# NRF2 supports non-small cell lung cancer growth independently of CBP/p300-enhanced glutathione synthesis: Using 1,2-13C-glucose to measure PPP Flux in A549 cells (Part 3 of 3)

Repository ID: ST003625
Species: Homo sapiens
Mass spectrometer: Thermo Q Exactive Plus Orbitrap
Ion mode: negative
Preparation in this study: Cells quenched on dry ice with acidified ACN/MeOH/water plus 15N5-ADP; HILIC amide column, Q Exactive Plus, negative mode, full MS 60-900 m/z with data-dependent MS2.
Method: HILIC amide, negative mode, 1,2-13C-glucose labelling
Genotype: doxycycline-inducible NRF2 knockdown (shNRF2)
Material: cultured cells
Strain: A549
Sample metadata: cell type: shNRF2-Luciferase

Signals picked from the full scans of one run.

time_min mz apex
5.09 425.146 4.6e6
5.09 608.212 1.6e6
5.09 344.024 8.7e5
5.09 289.116 7.4e5
5.09 243.077 4.5e5
5.09 617.193 3.4e5
5.09 122.984 2.7e6
5.09 196.061 1.6e6
5.09 225.064 1.4e6
5.09 159.527 1.4e6
5.09 243.061 1.2e6
5.09 686.195 9.3e5
5.09 435.557 7.1e5
5.09 434.127 6.5e5
5.09 345.027 5.9e5
5.09 594.197 3.0e5
5.10 216.051 2.9e6
5.10 342.044 2.4e6
5.10 251.060 2.3e6
5.10 128.034 2.0e6
5.10 218.035 1.1e6
5.10 146.045 6.6e5
5.10 325.311 4.0e5
5.10 75.513 3.4e5
5.10 111.008 2.4e6
5.10 284.041 2.3e6
5.10 172.061 1.2e6
5.10 427.026 1.1e6
5.10 525.660 7.4e5
5.10 80.016 7.0e5
5.10 525.110 6.6e5
5.10 244.065 6.5e5
5.10 436.560 6.3e5
5.10 507.142 5.8e5
5.10 428.029 5.8e5
5.10 173.008 5.8e5
5.10 252.063 5.3e5
5.10 430.035 3.4e5
5.10 435.130 3.4e5
5.11 229.067 1.0e6
5.11 262.025 6.8e5
5.11 344.525 9.5e5
5.11 505.989 3.1e6
5.11 426.022 1.3e6
5.11 429.032 5.8e5
5.11 527.090 3.5e5
5.12 506.992 2.4e6
5.12 259.022 7.4e5
5.12 290.556 3.4e5
5.12 88.039 4.5e6
5.12 146.045 3.8e5
5.12 345.529 3.5e5
5.13 507.995 1.5e6
5.13 381.546 9.0e5
5.13 115.030 7.1e5
5.13 177.031 5.4e5
5.13 405.002 3.3e5
5.13 581.034 1.4e6
5.13 402.995 1.0e6
5.13 582.037 9.5e5
5.13 510.002 8.6e5
5.13 290.013 7.5e5
5.13 583.041 6.0e5
5.13 133.008 4.9e5
5.14 508.998 1.2e6
5.14 584.044 5.0e5
5.14 403.998 5.0e5
5.14 301.004 3.0e5
5.14 291.017 3.2e5
5.14 117.009 8.5e5
5.14 87.007 5.0e5
5.14 133.008 4.7e5
5.15 174.988 3.8e6
5.16 114.935 6.8e5
5.16 387.118 4.3e5
5.16 243.895 6.6e5
5.16 155.915 4.3e5
5.17 88.039 4.9e6
5.17 60.992 2.2e6
5.17 171.910 6.3e5
5.17 422.088 6.0e5
5.17 221.060 2.8e6
5.17 123.901 1.0e6
5.18 318.047 3.4e5
5.18 133.009 3.4e5
5.19 91.030 9.3e5
5.19 114.935 7.9e5
5.19 125.899 3.0e5
5.19 61.017 5.0e6
5.19 239.016 5.6e5
5.19 116.933 3.4e5
5.19 155.001 3.3e6
5.19 113.014 4.4e5
5.20 486.975 7.1e5
5.20 403.998 8.0e5
5.20 186.992 5.3e5
5.20 156.981 4.5e5
5.21 484.968 1.1e6
5.21 405.002 4.6e5
5.21 113.014 3.8e5
5.21 482.961 3.1e6
5.21 483.965 2.0e6
5.21 60.992 1.8e6
5.21 485.971 9.9e5
5.21 425.081 9.3e5
5.21 231.978 3.4e5
5.22 504.944 3.4e5
5.22 402.995 1.4e6
5.22 407.008 3.8e5
5.22 155.001 3.5e6
5.22 117.009 5.5e5
5.22 406.005 3.6e5
5.23 110.024 1.2e6
5.23 396.602 3.9e5
5.24 174.946 1.6e6
5.24 196.994 8.9e5
5.24 316.060 8.6e5
5.24 633.127 4.8e5
5.24 307.069 4.2e5
5.24 272.089 3.9e5
5.24 155.001 3.6e6
5.24 130.086 2.6e6
5.24 613.153 2.2e6
5.24 89.023 1.9e6
5.24 135.029 6.3e5
5.24 67.906 3.7e5
5.25 134.046 2.3e6
5.25 333.029 3.7e5
5.26 158.938 4.7e5
5.26 91.030 8.4e5
5.27 155.001 3.7e6
5.27 116.071 1.2e6
5.27 134.046 2.2e6
5.27 112.050 2.2e6
5.27 89.023 2.2e6
5.27 449.105 1.8e6
5.27 82.953 1.3e6
5.27 340.996 9.2e5
5.27 451.112 7.3e5
5.27 288.950 4.1e5
5.27 338.989 3.2e5
5.28 91.030 1.0e6
5.28 194.946 7.1e5
5.29 60.992 1.8e6
5.29 117.009 6.0e5
5.29 90.046 3.7e5
5.30 134.894 5.0e5
5.30 155.001 3.6e6
5.30 82.953 1.5e6
5.31 130.086 2.4e6
5.31 178.972 6.3e5
5.31 176.935 5.5e5
5.31 186.964 3.6e5
5.31 228.921 3.1e5
5.32 196.894 7.5e5
5.32 402.011 3.8e5
5.33 481.977 1.4e6
5.33 113.014 5.8e5
5.33 252.999 5.4e5
5.33 241.060 4.0e5
5.33 133.008 3.3e5
5.33 194.029 1.7e6
5.33 91.030 9.1e5
5.33 171.910 8.8e5
5.33 133.063 4.0e5
5.33 236.988 3.3e5
5.34 100.932 3.0e5
5.34 112.011 6.4e5
5.34 117.009 6.1e5
5.34 141.019 4.4e5
5.35 159.113 1.4e6
5.35 243.895 3.7e5
5.35 133.064 3.9e5
5.35 61.987 2.3e6
5.36 89.023 2.5e6
5.36 112.050 2.1e6
5.36 91.030 8.8e5
5.36 131.082 4.5e6
5.36 71.013 8.6e5
5.37 133.018 6.6e5
5.37 132.963 7.1e5
5.37 133.008 6.2e5
5.38 155.001 3.8e6
5.38 61.987 3.4e6
5.38 255.107 1.7e6
5.38 174.101 8.1e5
5.38 271.081 7.5e5
5.38 119.034 5.7e5
5.38 103.002 3.7e5
5.39 135.029 2.8e6
5.39 89.023 2.8e6
5.39 154.061 1.8e6
5.39 132.029 1.7e6
5.39 197.057 1.4e6
5.39 117.009 1.2e6
5.39 156.077 9.2e5
5.39 347.216 7.5e5
5.39 165.040 7.5e5
5.39 132.964 7.0e5
5.39 369.198 6.5e5
5.39 166.043 6.2e5
5.39 193.035 5.6e5
5.39 195.050 1.0e6
5.40 133.062 6.3e5
5.40 117.018 5.6e5
5.40 90.046 3.7e5
5.40 521.328 3.3e5
5.40 91.030 9.9e5
5.40 72.992 3.8e5
5.40 132.963 6.4e5
5.40 179.037 5.5e5
5.40 143.070 4.0e5
5.41 61.987 3.5e6
5.41 293.063 5.2e5
5.42 78.958 2.7e6
5.42 132.964 6.5e5
5.42 227.101 3.2e5
5.42 61.987 3.6e6
5.42 133.017 1.4e6
5.42 119.016 1.3e6
5.42 306.077 7.9e5
5.42 133.020 5.8e5
5.43 91.030 1.0e6
5.43 155.001 4.1e6
5.44 133.008 6.4e5
5.46 89.023 2.3e6
5.46 132.963 5.0e5
5.46 134.046 2.8e6
5.46 133.061 3.7e5
5.47 132.964 5.9e5
5.48 78.958 2.6e6
5.48 111.008 1.7e6
5.48 171.910 4.3e5
5.49 82.953 1.8e6
5.49 91.030 9.1e5
5.49 90.046 3.5e5
5.49 111.008 1.6e6
5.49 305.045 3.8e5
5.50 134.046 2.8e6
5.50 78.958 2.2e6
5.50 135.029 1.0e6
5.50 129.055 4.4e5
5.51 91.030 9.2e5
5.51 133.008 4.4e5
5.51 89.023 2.5e6
5.51 112.984 5.0e5
5.52 88.039 4.1e6
5.52 123.901 5.0e5
5.52 155.001 4.2e6
5.52 168.989 3.4e6
5.52 133.063 5.2e5
5.53 89.023 2.5e6
5.53 82.953 1.9e6
5.54 132.962 3.7e5
5.54 117.009 8.2e5
5.54 133.008 4.6e5
5.54 160.911 3.4e5
5.55 61.987 3.5e6
5.55 320.062 1.6e6
5.55 74.023 5.0e5
5.55 302.052 9.1e5
5.56 112.011 7.7e5
5.56 119.016 1.1e6
5.56 91.030 9.1e5
5.56 78.958 2.2e6
5.56 130.086 2.0e6
5.56 283.264 7.8e5
5.56 141.019 4.1e5
5.57 322.069 3.6e5
5.57 89.023 2.4e6
5.57 116.071 9.4e5
5.58 155.001 4.0e6
5.58 82.953 2.2e6
5.58 111.008 2.2e6
5.58 195.033 1.7e6
5.58 113.014 6.7e5
5.58 133.063 4.9e5
5.59 116.927 3.3e6
5.60 155.001 4.1e6
5.60 78.958 2.2e6
5.61 192.022 4.8e6
5.61 134.046 2.6e6
5.61 173.008 5.1e5
5.61 111.008 2.1e6
5.62 119.016 9.7e5
5.62 61.987 4.0e6
5.62 78.958 2.0e6
5.62 132.029 6.5e5
5.63 91.030 8.4e5
5.63 133.008 4.3e5
5.63 82.953 2.6e6
5.63 132.963 4.7e5
5.64 130.086 1.9e6
5.64 78.958 2.0e6
5.65 134.046 2.5e6
5.65 119.034 4.5e5
5.66 116.071 9.0e5
5.66 196.036 3.2e5
5.66 155.001 4.0e6
5.66 61.987 3.8e6
5.66 112.050 1.9e6
5.66 113.014 6.6e5
5.66 133.008 4.3e5
5.67 119.016 1.1e6
5.67 117.009 7.2e5
5.67 114.935 4.9e5
5.68 133.064 4.1e5
5.68 119.016 1.1e6
5.69 134.046 2.3e6
5.69 89.023 2.1e6
5.69 115.039 5.0e5
5.70 61.987 4.1e6
5.70 78.958 1.8e6
5.70 132.964 4.5e5
5.70 90.046 3.3e5
5.71 117.009 7.4e5
5.71 142.019 9.2e5
5.71 101.023 4.9e5
5.71 134.894 4.1e5
5.73 117.009 7.5e5
5.74 135.029 9.3e5
5.75 134.046 2.2e6
5.75 117.928 5.1e5
5.75 82.953 2.9e6
5.75 130.086 1.9e6
5.75 133.062 4.3e5
5.75 133.009 3.5e5
5.76 133.008 4.4e5
5.77 89.023 2.2e6
5.77 84.950 1.1e6
5.77 115.003 4.1e6
5.77 119.016 1.1e6
5.78 113.014 4.4e5
5.78 61.987 4.5e6
5.78 88.987 4.1e6
5.78 134.046 2.4e6
5.78 132.963 3.9e5
5.79 121.028 6.0e5
5.79 60.018 4.4e5
5.80 82.953 3.0e6
5.80 78.958 1.6e6
5.80 117.009 7.2e5
5.80 113.014 4.5e5
5.81 112.050 1.6e6
5.81 157.086 3.4e5
5.82 111.008 1.5e6
5.82 134.046 2.4e6
5.83 133.009 3.2e5
5.83 91.030 8.2e5
5.83 133.008 3.6e5
5.83 82.953 3.2e6
5.83 78.958 1.6e6
5.84 61.987 4.8e6
5.85 78.958 1.5e6
5.86 112.050 1.6e6
5.86 91.030 9.0e5
5.86 117.009 7.0e5
5.86 119.034 4.7e5
5.87 111.008 1.3e6
5.88 78.958 1.5e6
5.89 155.001 4.3e6
5.89 130.086 1.8e6
5.89 119.034 4.5e5
5.89 84.950 1.2e6
5.89 116.006 5.6e5
5.89 132.965 3.3e5
5.91 119.016 1.1e6
5.91 133.008 3.1e5
5.92 61.987 5.1e6
5.92 121.028 5.8e5
5.92 78.958 1.4e6
5.93 89.023 2.1e6
5.93 91.030 8.8e5
5.93 119.034 3.8e5
5.94 117.009 5.9e5
5.94 133.008 3.4e5
5.96 135.029 1.1e6
5.97 82.953 3.3e6
5.97 119.016 9.6e5
5.97 133.008 3.3e5
5.98 91.030 8.5e5
5.98 195.905 6.3e5
5.99 88.987 2.7e6
5.99 132.963 3.7e5
6.00 116.927 4.7e6
6.00 130.086 1.8e6
6.00 78.958 1.4e6
6.01 91.030 8.3e5
6.02 194.905 3.6e6
6.02 117.009 6.2e5
6.04 132.964 3.5e5
6.04 112.050 1.8e6
6.04 78.958 1.2e6
6.04 305.023 3.5e5
6.05 119.034 4.7e5
6.05 135.029 1.0e6
6.06 119.016 8.8e5
6.07 78.958 1.2e6
6.08 127.000 2.1e6
6.08 135.029 1.2e6
